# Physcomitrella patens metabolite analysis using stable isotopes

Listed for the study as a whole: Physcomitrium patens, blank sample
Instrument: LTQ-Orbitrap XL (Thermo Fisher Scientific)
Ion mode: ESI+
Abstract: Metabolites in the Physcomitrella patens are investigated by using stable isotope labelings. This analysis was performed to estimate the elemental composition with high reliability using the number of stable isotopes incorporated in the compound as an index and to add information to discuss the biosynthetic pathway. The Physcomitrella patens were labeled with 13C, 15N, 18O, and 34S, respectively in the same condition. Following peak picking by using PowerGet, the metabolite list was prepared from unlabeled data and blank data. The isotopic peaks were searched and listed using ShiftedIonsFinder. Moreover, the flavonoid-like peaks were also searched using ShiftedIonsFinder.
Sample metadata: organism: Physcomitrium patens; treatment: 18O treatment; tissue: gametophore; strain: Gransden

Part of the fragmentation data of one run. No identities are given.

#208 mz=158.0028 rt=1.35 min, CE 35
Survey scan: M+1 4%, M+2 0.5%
117.0089 (999)
107.0156 (264)

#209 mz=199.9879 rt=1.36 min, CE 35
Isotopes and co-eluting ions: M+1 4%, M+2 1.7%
158.9760 (999)
176.9577 (33)

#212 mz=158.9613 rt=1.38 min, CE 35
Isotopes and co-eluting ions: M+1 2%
97.0484 (999)
117.0436 (980)
107.0051 (251)
115.0410 (171)
118.0890 (88)
129.0280 (73)
98.0442 (40)
101.0493 (33)

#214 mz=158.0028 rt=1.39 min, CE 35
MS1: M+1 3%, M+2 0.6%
117.0152 (999)
107.0277 (276)

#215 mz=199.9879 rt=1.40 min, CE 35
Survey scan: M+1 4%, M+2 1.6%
158.9586 (999)
177.0375 (30)

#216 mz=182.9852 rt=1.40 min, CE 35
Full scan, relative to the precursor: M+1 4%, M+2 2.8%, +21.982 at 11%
141.9537 (999)
139.0723 (45)

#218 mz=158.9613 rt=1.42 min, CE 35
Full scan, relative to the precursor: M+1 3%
97.0369 (999)
117.0079 (964)
107.0448 (247)
115.0279 (176)
118.0729 (83)
128.9926 (74)
116.1077 (68)
98.0582 (36)

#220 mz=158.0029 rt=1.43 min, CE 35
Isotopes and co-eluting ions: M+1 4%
117.0290 (999)
107.0754 (276)

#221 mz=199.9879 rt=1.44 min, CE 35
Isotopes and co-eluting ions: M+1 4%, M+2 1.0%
158.9413 (999)
176.7814 (31)

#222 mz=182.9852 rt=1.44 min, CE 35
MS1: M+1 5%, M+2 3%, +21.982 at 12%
142.0004 (999)
139.1185 (48)

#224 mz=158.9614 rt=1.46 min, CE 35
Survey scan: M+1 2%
97.0228 (999)
117.0163 (987)
107.0332 (245)
115.0355 (163)
118.0745 (86)
129.0090 (75)
116.0944 (68)
98.0483 (49)

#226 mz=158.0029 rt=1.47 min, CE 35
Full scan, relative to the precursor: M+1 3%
117.0195 (999)
107.0552 (265)

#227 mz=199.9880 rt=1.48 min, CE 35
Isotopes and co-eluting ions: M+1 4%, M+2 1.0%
158.9755 (999)
74.2021 (50)

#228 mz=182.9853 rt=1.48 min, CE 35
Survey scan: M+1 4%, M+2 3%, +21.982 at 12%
141.9660 (999)
139.0734 (47)

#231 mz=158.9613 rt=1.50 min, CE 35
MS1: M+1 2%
97.0589 (999)
117.0202 (326)
114.9670 (203)
118.0051 (85)
107.0541 (84)
128.9858 (80)
100.9968 (32)

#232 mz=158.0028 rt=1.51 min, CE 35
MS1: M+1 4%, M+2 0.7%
117.0171 (999)
107.0248 (271)

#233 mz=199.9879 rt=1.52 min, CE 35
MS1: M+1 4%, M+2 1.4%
158.9200 (999)
74.1814 (47)

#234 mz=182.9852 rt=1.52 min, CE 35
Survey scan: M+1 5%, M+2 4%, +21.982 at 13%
141.9572 (999)
139.1148 (45)

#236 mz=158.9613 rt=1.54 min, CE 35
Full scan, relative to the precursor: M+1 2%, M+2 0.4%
117.0315 (999)
97.0031 (975)
107.0170 (253)
115.0471 (166)
116.0820 (88)
118.1075 (82)
129.0667 (75)
98.0382 (40)

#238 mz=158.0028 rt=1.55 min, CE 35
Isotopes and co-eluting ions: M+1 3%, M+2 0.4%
117.0173 (999)
107.0556 (286)

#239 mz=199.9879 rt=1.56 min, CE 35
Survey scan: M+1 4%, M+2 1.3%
158.9528 (999)

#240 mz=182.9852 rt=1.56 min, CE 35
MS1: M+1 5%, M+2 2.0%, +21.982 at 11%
141.9961 (999)
139.1109 (48)

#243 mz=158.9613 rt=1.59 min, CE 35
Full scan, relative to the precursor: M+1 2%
97.0198 (999)
117.0304 (386)
115.0054 (171)
107.0198 (105)
129.0679 (83)
118.0081 (80)
100.9565 (32)

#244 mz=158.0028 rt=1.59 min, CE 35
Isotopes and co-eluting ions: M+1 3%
117.0079 (999)
107.0227 (280)

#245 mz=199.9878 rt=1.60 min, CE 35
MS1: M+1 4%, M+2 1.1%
158.9571 (999)
176.9364 (30)

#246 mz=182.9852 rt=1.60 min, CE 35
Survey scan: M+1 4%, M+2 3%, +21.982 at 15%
141.9786 (999)
139.0019 (50)

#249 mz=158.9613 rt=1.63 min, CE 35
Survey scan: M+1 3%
97.0452 (999)
117.0002 (296)
115.0256 (172)
107.1291 (83)
118.0309 (82)
128.9792 (78)

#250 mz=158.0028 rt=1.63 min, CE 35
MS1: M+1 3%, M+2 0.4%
116.9914 (999)
107.0369 (280)

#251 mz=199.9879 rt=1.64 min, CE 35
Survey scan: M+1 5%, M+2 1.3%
158.9800 (999)
176.8282 (32)

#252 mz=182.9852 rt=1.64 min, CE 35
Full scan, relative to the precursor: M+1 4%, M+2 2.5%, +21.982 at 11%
141.9558 (999)
139.0896 (41)

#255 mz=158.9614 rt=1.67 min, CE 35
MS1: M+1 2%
97.0271 (999)
117.0484 (232)
115.0050 (175)
128.9792 (81)
118.1072 (72)
107.0632 (58)

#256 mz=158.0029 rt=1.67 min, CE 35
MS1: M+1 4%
117.0097 (999)
107.0757 (288)

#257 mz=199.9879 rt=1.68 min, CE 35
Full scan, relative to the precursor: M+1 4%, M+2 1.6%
158.9624 (999)

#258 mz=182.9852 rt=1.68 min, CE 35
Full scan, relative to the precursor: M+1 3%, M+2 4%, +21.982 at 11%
141.9939 (999)
139.0242 (47)

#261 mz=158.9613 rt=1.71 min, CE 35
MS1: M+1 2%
96.9988 (999)
117.0537 (235)
115.0041 (167)
118.0181 (91)
128.9892 (86)
107.0361 (64)
100.9327 (32)

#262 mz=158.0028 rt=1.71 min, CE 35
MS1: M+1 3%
117.0179 (999)
107.0711 (284)

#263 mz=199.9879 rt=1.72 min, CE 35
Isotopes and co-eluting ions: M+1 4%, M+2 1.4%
158.9745 (999)
176.8662 (30)

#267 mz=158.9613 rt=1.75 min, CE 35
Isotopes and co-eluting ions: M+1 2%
97.0641 (999)
117.0407 (407)
114.9624 (191)
107.0017 (113)
118.0268 (78)
128.9912 (77)
100.9642 (31)

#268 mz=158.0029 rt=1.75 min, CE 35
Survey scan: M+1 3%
117.0231 (999)
107.0749 (285)

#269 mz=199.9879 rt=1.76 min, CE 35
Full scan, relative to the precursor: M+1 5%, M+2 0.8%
158.9524 (999)
74.1779 (45)

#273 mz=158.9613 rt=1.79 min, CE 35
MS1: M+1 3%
97.0103 (999)
117.0534 (328)
115.0121 (177)
107.0689 (98)
118.0183 (82)
129.0379 (75)
101.0199 (32)

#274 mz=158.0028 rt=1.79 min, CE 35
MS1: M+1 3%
117.0289 (999)
107.0584 (277)

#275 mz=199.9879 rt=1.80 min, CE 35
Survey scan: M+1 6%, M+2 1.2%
158.9530 (999)

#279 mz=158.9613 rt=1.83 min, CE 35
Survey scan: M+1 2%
97.0258 (999)
116.9980 (426)
115.0151 (174)
107.0186 (119)
117.9695 (85)
128.9831 (80)
101.0305 (33)

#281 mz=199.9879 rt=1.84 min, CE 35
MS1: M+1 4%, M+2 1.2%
158.9529 (999)

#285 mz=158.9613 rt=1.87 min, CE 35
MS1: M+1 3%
97.0130 (999)
117.0270 (449)
115.0020 (181)
107.0438 (126)
128.9916 (82)
118.0138 (78)

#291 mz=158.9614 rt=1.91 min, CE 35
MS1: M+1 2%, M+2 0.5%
97.0308 (999)
117.0042 (331)
114.9154 (191)
107.0308 (93)
117.9697 (91)
128.9501 (80)
101.0004 (32)

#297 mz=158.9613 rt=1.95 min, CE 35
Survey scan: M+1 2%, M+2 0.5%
97.0136 (999)
117.0104 (304)
114.9801 (191)
107.0133 (81)
129.0608 (78)
118.0239 (77)
101.1043 (33)

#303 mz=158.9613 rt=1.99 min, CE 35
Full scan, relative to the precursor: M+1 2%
97.0465 (999)
117.0751 (376)
114.9370 (188)
107.1143 (107)
128.9860 (74)
118.0023 (73)
100.9592 (30)

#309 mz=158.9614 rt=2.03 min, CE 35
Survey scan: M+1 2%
97.0658 (999)
117.0577 (350)
115.0096 (185)
107.0277 (97)
129.0832 (87)
118.0108 (74)
100.9687 (31)

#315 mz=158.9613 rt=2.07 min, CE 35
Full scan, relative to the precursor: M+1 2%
97.0129 (999)
117.0250 (345)
115.0328 (183)
107.0377 (101)
118.0647 (79)
129.0111 (77)

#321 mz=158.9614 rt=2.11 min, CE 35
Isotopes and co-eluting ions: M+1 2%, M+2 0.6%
97.0220 (999)
117.0206 (382)
115.0099 (174)
107.0834 (112)
118.0093 (79)
129.0027 (72)
100.9838 (30)

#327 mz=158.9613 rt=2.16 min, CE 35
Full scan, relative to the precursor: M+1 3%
97.0609 (999)
117.0875 (450)
115.0133 (166)
107.1197 (129)
118.0037 (81)
128.9743 (81)

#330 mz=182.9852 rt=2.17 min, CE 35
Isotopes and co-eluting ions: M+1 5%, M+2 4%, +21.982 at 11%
141.9356 (999)
139.0167 (54)

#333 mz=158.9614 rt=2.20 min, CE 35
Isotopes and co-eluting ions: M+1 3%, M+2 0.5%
97.0659 (999)
117.0150 (401)
114.9476 (193)
107.0979 (118)
118.0266 (84)
128.9678 (82)
101.0108 (35)

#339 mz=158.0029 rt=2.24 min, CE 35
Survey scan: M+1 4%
117.0334 (999)
107.0264 (275)

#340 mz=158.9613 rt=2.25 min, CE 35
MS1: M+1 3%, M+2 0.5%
97.0680 (999)
117.0166 (388)
115.0425 (177)
107.0152 (112)
118.0144 (84)
129.0101 (82)

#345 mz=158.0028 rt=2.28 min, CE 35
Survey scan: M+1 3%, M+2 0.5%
117.0079 (999)
107.0670 (282)

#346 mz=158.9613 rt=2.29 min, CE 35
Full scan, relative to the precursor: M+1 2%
97.0447 (999)
117.0186 (370)
115.0177 (194)
107.0359 (109)
118.0262 (86)
129.0280 (75)

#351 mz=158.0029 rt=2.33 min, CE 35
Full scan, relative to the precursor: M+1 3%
117.0294 (999)
107.0354 (278)

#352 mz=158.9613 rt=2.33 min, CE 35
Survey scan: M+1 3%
97.0706 (999)
117.0486 (360)
107.0249 (100)
118.0987 (83)
129.0077 (76)
101.0530 (34)

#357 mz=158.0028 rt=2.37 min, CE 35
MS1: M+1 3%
117.0191 (999)
107.0063 (281)

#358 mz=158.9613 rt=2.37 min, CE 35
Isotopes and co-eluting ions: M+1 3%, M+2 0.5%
97.0281 (999)
117.0465 (399)
114.9205 (192)
107.0974 (111)
118.0199 (92)
128.9922 (83)
100.9297 (33)
